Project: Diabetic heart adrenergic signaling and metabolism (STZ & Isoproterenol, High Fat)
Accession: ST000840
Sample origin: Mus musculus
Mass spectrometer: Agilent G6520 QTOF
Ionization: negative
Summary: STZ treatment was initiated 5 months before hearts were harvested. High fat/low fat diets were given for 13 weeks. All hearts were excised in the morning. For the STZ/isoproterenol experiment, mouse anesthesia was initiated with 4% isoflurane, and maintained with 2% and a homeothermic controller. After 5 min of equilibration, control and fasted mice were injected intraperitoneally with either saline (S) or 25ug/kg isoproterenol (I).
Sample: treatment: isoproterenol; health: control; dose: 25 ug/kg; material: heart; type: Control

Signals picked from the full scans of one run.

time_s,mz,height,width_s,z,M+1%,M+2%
1150,392.925,1.6e3,31,-,-,-
1150,275.204,8.1e2,51,-,-,-
1155,395.069,3.2e3,11,1,20,-
1155,582.036,2.4e3,10,1,19,-
1155,338.049,2.1e3,10,-,-,-
1157,261.025,2.9e3,8,-,-,-
1157,336.879,1.2e3,14,-,-,-
1157,273.021,1.1e3,13,-,-,-
1157,598.008,1.1e3,10,-,-,-
1158,231.011,2.0e3,6,-,-,-
1158,292.877,1.2e3,6,-,-,-
1158,354.041,9.5e2,7,-,-,-
1158,116.950,9.4e2,13,-,-,-
1158,678.068,8.5e2,8,-,-,-
1159,316.959,1.6e3,10,-,-,-
1159,146.033,1.1e3,8,-,-,-
1159,489.023,8.2e2,8,-,-,-
1160,234.909,1.8e3,13,-,-,-
1160,286.949,1.4e3,9,-,-,-
1160,309.089,1.2e3,14,-,-,-
1160,457.049,1.2e3,8,-,-,-
1160,238.970,8.4e2,8,-,-,-
1161,243.016,3.1e3,13,-,-,-
1161,270.950,2.9e3,7,-,-,-
1161,459.011,1.9e3,7,-,-,-
1161,462.921,1.4e3,13,-,-,-
1161,210.918,1.2e3,9,-,-,-
1161,422.987,1.1e3,7,-,-,-
1161,305.027,1.1e3,11,-,-,-
1162,384.949,4.2e3,9,1,17,-
1162,306.974,1.8e3,10,-,-,-
1163,364.984,2.9e3,7,-,-,-
1163,300.034,2.5e3,10,-,-,-
1163,230.947,1.5e3,10,-,-,-
1163,307.059,1.0e3,7,-,-,-
1163,274.970,9.3e2,9,-,-,-
1163,1035.967,9.1e2,8,-,-,-
1163,252.991,8.8e2,7,-,-,-
1163,392.062,8.6e2,9,-,-,-
1163,252.939,8.6e2,7,-,-,-
